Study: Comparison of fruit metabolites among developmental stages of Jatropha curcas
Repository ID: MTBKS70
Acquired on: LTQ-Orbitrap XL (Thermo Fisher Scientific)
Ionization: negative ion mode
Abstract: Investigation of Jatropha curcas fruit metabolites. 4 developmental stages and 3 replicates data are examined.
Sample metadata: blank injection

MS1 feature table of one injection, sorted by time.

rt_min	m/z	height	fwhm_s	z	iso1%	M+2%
0.30	160.956	2.4e6	18	-	-	-
0.62	160.956	2.5e6	7	-	-	-
0.65	207.059	1.9e6	90	-	-	-
0.83	199.091	7.5e4	51	-	-	-
0.92	160.956	2.4e6	51	-	-	-
0.95	218.958	6.3e4	51	-	-	-
1.30	164.950	2.1e5	156	-	-	-
1.30	199.087	7.9e4	27	-	-	-
1.51	1451.795	6.5e4	69	-	-	-
1.60	160.956	2.3e6	32	-	-	-
1.86	140.986	1.1e5	82	-	-	-
2.01	220.958	4.7e6	149	-	-	-
2.30	207.059	1.6e6	64	-	-	-
2.45	160.956	2.1e6	55	-	-	-
2.45	199.088	8.4e4	58	-	-	-
2.51	218.958	6.7e4	9	-	-	-
2.54	193.035	8.1e4	27	-	-	-
2.57	348.090	6.6e4	46	-	-	-
2.92	573.067	6.7e4	62	-	-	-
3.01	218.957	7.3e4	34	-	-	-
3.10	577.407	6.6e4	7	-	-	-
3.28	348.092	1.0e5	18	-	-	-
3.28	218.957	8.3e4	18	-	-	-
3.28	283.954	6.6e4	83	-	-	-
3.40	133.014	1.1e5	103	-	-	-
3.69	836.355	6.2e4	131	-	-	-
3.75	348.092	6.7e4	34	-	-	-
3.93	160.956	2.0e6	44	-	-	-
4.05	366.112	1.0e5	16	-	-	-
4.08	160.956	1.9e6	11	-	-	-
4.08	577.664	8.4e4	9	-	-	-
4.16	268.961	1.2e5	34	-	-	-
4.22	350.108	8.3e4	35	-	-	-
4.22	193.035	7.7e4	71	-	-	-
4.25	220.958	4.8e6	127	-	-	-
4.25	162.953	1.3e6	133	-	-	-
4.55	160.956	2.3e6	64	-	-	-
4.75	174.956	5.7e5	11	-	-	-
4.75	478.058	2.4e5	11	-	-	-
4.75	350.916	8.9e4	9	-	-	-
4.75	348.919	8.8e4	12	-	-	-
4.78	349.098	7.1e4	19	-	-	-
4.78	348.087	6.6e4	25	-	-	-
4.84	348.109	6.4e4	58	-	-	-
4.93	218.958	6.4e4	14	-	-	-
4.93	1099.675	6.3e4	27	1	64	-
4.96	577.569	7.0e4	5	-	-	-
5.11	199.082	7.8e4	34	-	-	-
5.34	112.985	3.4e6	11	1	1	-
5.34	416.088	2.1e6	11	1	14	3
5.34	180.973	1.2e6	7	-	-	-
5.34	286.949	7.1e5	11	1	11	71
5.34	248.960	6.0e5	7	-	-	-
5.34	484.075	5.3e5	7	1	18	-
5.34	590.051	3.7e5	11	1	24	85
5.34	719.191	3.5e5	12	1	34	-
5.34	316.947	2.3e5	7	-	-	-
5.34	943.310	2.3e5	9	1	28	-
5.34	354.936	2.2e5	7	-	-	-
5.34	552.063	1.6e5	7	-	-	-
5.34	356.933	1.5e5	7	-	-	-
5.34	727.379	1.3e5	7	-	-	-
5.34	658.039	1.2e5	7	-	-	-
5.34	462.909	1.2e5	11	-	-	-
5.34	406.060	9.7e4	11	-	-	-
5.34	460.912	9.2e4	9	-	-	-
5.34	290.943	8.7e4	9	-	-	-
5.34	787.179	8.5e4	7	-	-	-
5.34	102.957	7.3e4	9	-	-	-
5.37	196.947	1.6e5	7	-	-	-
5.37	500.049	8.1e4	9	-	-	-
5.37	433.078	6.7e4	16	-	-	-
5.40	128.959	3.0e5	11	-	-	-
5.43	432.062	1.4e5	12	-	-	-
5.46	220.958	4.5e6	23	-	-	-
5.46	199.084	7.2e4	21	-	-	-
5.85	283.954	9.5e4	7	-	-	-
5.87	140.986	4.9e5	11	-	-	-
5.87	444.089	4.9e5	14	1	15	-
5.87	314.949	1.9e5	11	-	-	-
5.87	316.946	1.3e5	12	-	-	-
5.90	384.078	5.7e5	14	1	14	33
5.90	254.938	1.4e5	14	-	-	-
5.90	649.364	1.1e5	18	-	-	-
5.93	865.295	2.1e5	18	1	29	35
5.93	1135.654	1.3e5	18	1	77	41
5.93	256.935	9.9e4	20	-	-	-
5.96	207.059	1.7e6	278	-	-	-
6.02	220.959	5.0e6	35	-	-	-
6.02	401.021	1.1e5	14	-	-	-
6.02	215.032	8.8e4	14	-	-	-
6.05	179.056	4.3e5	147	-	-	-
6.05	528.164	3.4e5	14	1	26	-
6.05	399.024	1.4e5	16	-	-	-
6.08	160.956	2.2e6	58	-	-	-
6.17	577.130	6.8e4	23	-	-	-
6.32	178.977	6.2e4	44	-	-	-
6.44	446.068	1.2e5	92	-	-	-
6.46	387.113	3.6e5	9	-	-	-
6.46	690.217	1.2e5	7	-	-	-
6.46	343.994	8.3e4	9	-	-	-
6.49	199.086	7.8e4	19	-	-	-
6.55	218.958	7.6e4	19	-	-	-
6.55	348.094	6.2e4	12	-	-	-
6.79	218.958	7.9e4	35	-	-	-
6.82	478.059	6.3e4	106	-	-	-
6.85	162.953	1.4e6	175	-	-	-
7.05	133.014	3.7e5	11	-	-	-
7.05	235.925	1.3e5	9	-	-	-
7.05	199.084	7.8e4	35	-	-	-
7.05	206.972	6.7e4	19	-	-	-
7.14	349.098	6.9e4	39	-	-	-
7.29	348.092	6.8e4	41	-	-	-
7.35	411.097	2.5e5	287	-	-	-
7.35	577.458	6.5e4	16	-	-	-
7.38	836.356	6.4e4	23	-	-	-
7.41	164.950	2.0e5	145	-	-	-
7.41	699.216	1.3e5	145	-	-	-
7.41	892.313	6.7e4	27	-	-	-
7.44	446.068	1.4e5	46	-	-	-
7.47	573.067	6.5e4	43	-	-	-
7.50	160.956	2.2e6	152	-	-	-
7.50	444.089	2.3e5	30	-	-	-
7.50	314.949	9.1e4	34	-	-	-
7.50	199.087	7.6e4	30	-	-	-
7.56	140.986	1.7e5	71	-	-	-
7.56	316.946	7.1e4	28	-	-	-
7.79	199.088	7.4e4	23	-	-	-
8.50	143.035	9.7e4	37	-	-	-
8.50	348.109	6.3e4	27	-	-	-
8.71	199.089	7.9e4	69	-	-	-
8.77	218.958	7.7e4	37	-	-	-
8.91	199.088	8.0e4	53	-	-	-
8.94	220.958	4.9e6	168	-	-	-
8.94	268.961	1.3e5	117	-	-	-
8.94	281.957	1.2e5	108	-	-	-
9.00	162.953	1.2e6	78	-	-	-
9.15	220.959	4.5e6	14	-	-	-
9.36	283.954	8.9e4	14	-	-	-
9.59	577.295	6.4e4	12	-	-	-
9.68	218.958	6.9e4	14	-	-	-
9.71	267.967	8.8e4	23	-	-	-
9.71	700.208	6.2e4	44	-	-	-
9.80	348.093	6.8e4	16	-	-	-
9.83	199.089	7.0e4	27	-	-	-
9.86	160.956	2.1e6	35	-	-	-
9.86	162.953	1.2e6	39	-	-	-
9.92	220.958	4.6e6	42	-	-	-
9.92	199.090	8.1e4	34	-	-	-
10.36	160.956	2.0e6	18	-	-	-
10.36	207.059	1.5e6	166	-	-	-
10.42	265.970	1.0e5	30	-	-	-
10.45	218.958	7.2e4	19	-	-	-
10.48	220.958	4.9e6	71	-	-	-
10.54	128.959	7.0e4	78	-	-	-
10.57	199.090	8.1e4	60	-	-	-
10.95	199.086	7.1e4	21	-	-	-
10.95	577.079	6.8e4	11	-	-	-
11.18	207.059	1.6e6	76	-	-	-
11.30	220.958	4.9e6	28	-	-	-
11.36	160.956	2.1e6	46	-	-	-
11.48	218.958	7.9e4	12	-	-	-
11.54	160.956	2.0e6	11	-	-	-
11.65	305.115	7.1e4	67	-	-	-
11.68	218.957	6.3e4	34	-	-	-
11.68	178.977	6.2e4	71	-	-	-
11.71	699.216	1.1e5	139	-	-	-
11.77	160.956	2.1e6	30	-	-	-
12.04	218.965	7.4e4	21	-	-	-
12.04	577.505	6.9e4	18	-	-	-
12.13	199.090	7.6e4	83	-	-	-
12.16	349.098	6.9e4	44	-	-	-
12.30	160.956	2.1e6	41	-	-	-
12.36	1451.795	6.8e4	14	-	-	-
12.36	252.996	6.2e4	108	-	-	-
12.42	207.059	1.5e6	90	-	-	-
12.42	162.953	1.4e6	164	-	-	-
12.48	190.928	8.2e4	55	-	-	-
12.54	256.935	8.4e4	21	-	-	-
12.54	1099.676	8.0e4	34	-	-	-
12.63	218.961	7.9e6	471	-	-	-
12.63	199.090	8.0e4	21	-	-	-
12.66	577.266	6.6e4	7	-	-	-
12.69	160.956	1.9e6	9	-	-	-
12.74	218.958	7.8e4	30	-	-	-
12.83	348.088	6.9e4	26	-	-	-
12.83	348.093	6.4e4	32	-	-	-
12.92	199.091	8.3e4	30	-	-	-
12.95	350.108	1.0e5	113	-	-	-
13.27	160.956	2.1e6	44	-	-	-
13.36	131.035	6.7e4	101	-	-	-
13.51	199.092	8.3e4	23	-	-	-
13.74	256.935	7.8e4	23	-	-	-
13.77	112.985	1.9e5	343	-	-	-
13.86	218.957	7.3e4	9	-	-	-
13.92	162.953	1.4e6	99	-	-	-
14.10	177.040	6.2e4	71	-	-	-
14.13	199.091	8.2e4	67	-	-	-
14.34	160.956	2.2e6	39	-	-	-
14.39	396.102	1.1e5	28	-	-	-
14.48	199.088	6.9e4	14	-	-	-
14.51	169.014	6.4e4	64	-	-	-
15.07	199.090	7.8e4	28	-	-	-
15.13	218.957	7.2e4	9	-	-	-
15.22	160.956	2.3e6	19	-	-	-
15.34	209.055	9.4e4	131	-	-	-
15.34	349.098	8.5e4	32	-	-	-
15.40	218.961	9.3e6	472	-	-	-
15.40	220.958	6.0e6	300	-	-	-
15.40	697.210	2.8e6	18	-	-	-
15.40	162.953	1.7e6	115	-	-	-
15.40	440.927	1.7e6	18	1	13	42
15.40	438.930	1.1e6	1074	1	18	-
15.40	1449.789	4.5e5	71	1	49	-
15.40	571.070	3.8e5	101	-	-	-
15.40	1049.287	3.7e5	57	-	-	-
15.40	963.499	1.9e5	43	1	29	-
15.40	699.216	1.6e5	35	-	-	-
15.40	715.220	1.1e5	23	1	31	-
15.40	1323.648	9.4e4	12	-	-	-
15.40	700.209	8.1e4	23	-	-	-
15.40	649.363	7.7e4	35	-	-	-
15.40	573.067	7.7e4	60	-	-	-
15.40	836.356	6.6e4	69	-	-	-
15.43	207.059	2.0e6	113	-	-	-
15.43	444.921	1.3e5	57	-	-	-
15.43	218.958	8.5e4	5	-	-	-
15.43	348.109	6.3e4	28	-	-	-
15.51	220.955	7.4e4	12	-	-	-
15.54	199.089	7.5e4	42	-	-	-
15.54	218.958	6.6e4	16	-	-	-
15.57	399.024	7.9e4	117	-	-	-
15.63	577.441	6.5e4	16	-	-	-
15.66	129.019	6.3e4	49	-	-	-
15.75	144.991	7.1e4	60	-	-	-
15.78	478.059	6.5e4	12	-	-	-
15.93	348.093	8.0e4	34	-	-	-
15.99	348.088	6.5e4	30	-	-	-
16.07	160.956	2.2e6	21	-	-	-
16.16	218.958	8.4e4	26	-	-	-
16.16	349.098	6.4e4	65	-	-	-
16.34	577.646	6.4e4	19	-	-	-
16.40	1099.675	6.7e4	60	-	-	-
16.40	494.031	6.3e4	108	-	-	-
16.51	577.562	6.2e4	14	-	-	-
16.69	866.299	6.2e4	39	-	-	-
16.78	162.953	1.5e6	44	-	-	-
16.93	577.289	6.9e4	19	-	-	-
17.01	140.986	1.0e5	62	-	-	-
17.07	160.956	2.4e6	25	-	-	-
17.07	207.059	1.7e6	101	-	-	-
17.07	162.953	1.4e6	34	-	-	-
17.25	348.093	6.3e4	9	-	-	-
17.37	1148.692	9.1e4	18	-	-	-
17.46	350.109	1.1e5	283	-	-	-
17.49	162.953	1.4e6	12	-	-	-
17.49	199.092	7.5e4	58	-	-	-
17.60	160.956	2.6e6	23	-	-	-
17.72	218.958	6.8e4	28	-	-	-
17.84	160.956	2.2e6	11	-	-	-
17.96	577.460	7.1e4	18	-	-	-
17.99	160.956	2.4e6	11	-	-	-
18.10	160.956	2.4e6	11	-	-	-
18.13	494.031	6.2e4	16	-	-	-
18.19	162.953	1.6e6	49	-	-	-
18.22	101.024	6.9e4	62	-	-	-
18.25	208.054	6.5e4	21	-	-	-
18.31	199.092	7.9e4	37	-	-	-
18.72	160.956	2.4e6	11	-	-	-
18.75	162.953	1.5e6	32	-	-	-
18.84	218.957	9.2e4	30	-	-	-
18.84	348.092	6.3e4	19	-	-	-
18.96	218.957	6.7e4	12	-	-	-
18.96	385.081	6.4e4	60	-	-	-
19.05	160.956	2.6e6	19	-	-	-
19.11	220.958	5.0e6	187	-	-	-
19.13	349.098	7.7e4	23	-	-	-
19.16	218.958	7.9e4	7	-	-	-
19.25	199.091	7.8e4	58	-	-	-
19.31	288.946	6.6e4	32	-	-	-
19.34	951.071	8.8e5	12	1	40	13
19.34	1451.795	7.7e4	92	-	-	-
19.37	475.032	1.7e5	14	2	63	-
19.40	162.953	1.5e6	16	-	-	-
19.43	199.086	7.4e4	18	-	-	-
19.52	160.956	2.5e6	25	-	-	-
19.52	1109.091	8.1e4	19	-	-	-
19.55	1099.677	8.2e4	34	-	-	-
19.55	554.042	6.2e4	12	-	-	-
19.58	199.087	7.2e4	12	-	-	-
19.69	160.956	2.5e6	34	-	-	-
19.72	348.093	7.5e4	21	-	-	-
19.72	867.291	6.2e4	44	-	-	-
19.84	218.958	7.7e4	11	-	-	-
19.87	207.059	1.8e6	7	-	-	-
19.90	388.968	1.2e5	14	-	-	-
19.99	191.056	8.4e4	27	-	-	-
20.11	199.089	7.9e4	51	-	-	-
20.14	199.087	6.7e4	32	-	-	-
20.22	130.992	1.1e5	48	-	-	-
20.25	218.957	6.8e4	14	-	-	-
20.37	101.024	7.5e4	71	-	-	-
20.46	218.958	6.3e4	11	-	-	-
20.49	257.175	1.2e5	182	-	-	-
20.52	447.092	1.4e5	9	-	-	-
20.58	207.059	1.9e6	117	-	-	-
20.61	160.956	2.5e6	28	-	-	-
20.67	199.091	7.7e4	62	-	-	-
20.67	577.370	6.8e4	9	-	-	-
20.73	160.956	2.7e6	14	-	-	-
20.73	162.953	1.7e6	64	-	-	-
20.73	573.067	6.9e4	53	-	-	-
20.81	199.090	7.4e4	14	-	-	-
20.90	218.958	8.9e4	28	-	-	-
20.90	256.935	7.9e4	19	-	-	-
20.93	160.956	2.6e6	41	-	-	-
20.96	162.953	1.6e6	34	-	-	-
21.11	194.988	2.3e5	76	-	-	-
21.11	125.024	1.6e5	145	-	-	-
21.14	218.961	7.9e6	358	-	-	-
21.14	220.958	5.0e6	37	-	-	-
21.17	483.029	8.4e4	23	-	-	-
21.20	967.066	1.7e5	26	1	45	-
21.23	474.024	6.9e4	32	2	70	-
21.26	140.986	8.2e4	108	-	-	-
21.31	949.055	6.3e4	46	-	-	-
21.43	348.109	8.7e4	48	-	-	-
21.46	218.958	7.5e4	28	-	-	-
21.46	577.302	6.9e4	7	-	-	-
21.52	162.953	1.6e6	51	-	-	-
21.58	130.992	1.4e5	122	-	-	-
21.58	577.170	6.2e4	11	-	-	-
21.61	661.398	7.8e4	118	-	-	-
21.64	220.958	4.8e6	48	-	-	-
21.64	160.956	2.6e6	25	-	-	-
21.64	348.093	6.3e4	19	-	-	-
21.67	199.091	7.4e4	34	-	-	-
21.67	286.949	6.5e4	44	-	-	-
21.82	193.035	7.6e4	90	-	-	-
21.84	218.958	6.3e4	14	-	-	-
21.99	469.050	2.5e5	11	2	41	-
22.02	207.059	1.9e6	60	-	-	-
22.05	190.928	6.8e4	81	-	-	-
22.11	953.087	9.4e4	12	-	-	-
22.17	431.097	9.8e4	9	-	-	-
22.23	577.460	6.8e4	9	-	-	-
22.29	199.090	8.3e4	124	-	-	-
22.32	160.956	2.6e6	26	-	-	-
22.34	220.958	4.8e6	116	-	-	-
22.55	162.953	1.6e6	19	-	-	-
22.58	396.102	8.1e4	263	-	-	-
22.64	160.956	2.7e6	21	-	-	-
22.64	438.964	1.6e5	9	-	-	-
22.67	577.548	6.2e4	25	-	-	-
22.84	271.067	1.4e5	69	-	-	-
23.05	300.998	1.3e5	25	-	-	-
23.08	1323.648	8.3e4	48	-	-	-
23.11	577.534	6.3e4	42	-	-	-
23.29	1099.674	8.8e4	11	-	-	-
23.70	443.927	9.2e4	62	-	-	-
23.70	348.109	6.8e4	28	-	-	-
23.73	160.956	2.7e6	64	-	-	-
23.73	162.953	1.7e6	99	-	-	-
23.73	171.066	2.0e5	11	-	-	-
24.17	160.956	2.5e6	9	-	-	-
24.23	577.377	6.6e4	21	-	-	-
24.32	160.956	2.7e6	21	-	-	-
24.32	199.088	8.3e4	49	-	-	-
24.40	866.298	7.5e4	44	-	-	-
24.55	225.061	1.8e6	714	-	-	-
24.70	199.088	7.6e4	14	-	-	-
24.76	220.958	4.7e6	210	-	-	-
24.76	207.059	2.1e6	259	-	-	-
24.76	162.953	1.8e6	99	-	-	-
24.90	161.045	3.3e5	668	-	-	-
24.93	218.958	7.6e4	30	-	-	-
24.96	834.359	9.4e4	41	-	-	-
24.99	244.985	6.7e5	35	-	-	-
24.99	180.989	3.8e5	42	-	-	-
25.02	243.977	7.2e4	11	-	-	-
25.05	218.958	7.8e4	18	-	-	-
25.05	348.087	6.7e4	25	-	-	-
25.17	577.507	6.2e4	53	-	-	-
25.26	249.031	6.4e4	12	-	-	-
25.35	577.420	6.7e4	23	-	-	-
25.46	133.014	2.1e5	417	-	-	-
25.52	160.956	2.7e6	7	-	-	-
25.61	187.097	1.4e5	12	-	-	-
25.85	160.956	2.8e6	19	-	-	-
25.93	199.086	7.6e4	41	-	-	-
25.96	160.956	2.7e6	26	-	-	-
26.14	892.312	7.2e4	55	-	-	-
26.26	349.098	6.5e4	129	-	-	-
26.35	199.087	7.5e4	25	-	-	-
26.49	199.088	7.7e4	7	-	-	-
26.52	218.958	8.0e4	19	-	-	-
26.64	113.024	8.6e4	34	-	-	-
26.67	699.217	8.9e4	30	-	-	-
26.76	162.953	2.0e6	169	-	-	-
26.79	160.956	2.8e6	39	-	-	-
